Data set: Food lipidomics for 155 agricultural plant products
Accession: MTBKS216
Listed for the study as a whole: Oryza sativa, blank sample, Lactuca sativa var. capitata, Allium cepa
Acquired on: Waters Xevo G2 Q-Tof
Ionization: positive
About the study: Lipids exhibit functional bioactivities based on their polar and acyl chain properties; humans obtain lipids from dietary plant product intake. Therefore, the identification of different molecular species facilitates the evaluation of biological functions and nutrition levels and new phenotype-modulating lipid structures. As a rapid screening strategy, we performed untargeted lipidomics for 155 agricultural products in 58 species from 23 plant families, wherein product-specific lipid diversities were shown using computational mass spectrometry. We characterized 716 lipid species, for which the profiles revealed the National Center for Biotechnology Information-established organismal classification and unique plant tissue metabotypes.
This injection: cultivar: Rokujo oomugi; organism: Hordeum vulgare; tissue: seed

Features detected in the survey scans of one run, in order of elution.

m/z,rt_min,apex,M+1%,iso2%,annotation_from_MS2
279.233,4.96,6.2e3,-,-,
887.733,4.96,3.7e3,57,20,
805.583,4.96,2.3e3,-,-,
928.755,4.99,2.1e4,55,-,
843.675,4.99,8.4e3,-,-,
800.622,4.99,6.0e3,-,-,
814.632,4.99,5.5e3,-,-,
634.541,5.02,2.9e5,43,11,
876.715,5.02,4.2e3,-,-,
596.524,5.02,3.6e3,-,-,
904.755,5.05,3.9e3,64,18,
617.515,5.07,9.5e3,46,-,
599.503,5.07,9.5e3,38,9,
655.470,5.07,8.1e3,40,26,
675.566,5.07,7.3e3,57,-,
662.573,5.07,3.3e3,-,-,
639.495,5.08,2.2e4,39,-,
648.556,5.08,4.3e3,49,-,
663.566,5.08,2.1e3,-,-,
946.766,5.11,4.2e3,-,-,
228.197,5.11,2.4e3,-,-,
798.645,5.13,6.3e3,53,-,
584.530,5.13,2.3e3,37,-,
423.398,5.14,9.3e3,37,-,
820.627,5.14,2.6e3,-,-,
876.714,5.17,5.1e3,39,-,
824.658,5.17,3.3e3,59,-,
928.758,5.20,1.8e4,59,19,
875.713,5.20,7.6e3,-,-,
933.714,5.20,2.9e3,67,-,
680.480,5.22,1.8e4,44,-,C42H67NO4P+
663.453,5.22,1.5e4,46,12,
904.761,5.22,1.1e4,66,-,
721.507,5.22,4.1e3,-,-,
610.541,5.25,7.1e5,39,9,DG 34:2; C37H68O5 [M+NH4]+
615.496,5.25,2.5e4,40,10,
651.567,5.25,1.5e4,51,-,
631.471,5.25,1.2e4,40,16,
593.514,5.25,9.5e3,51,-,
313.274,5.25,9.4e3,-,-,
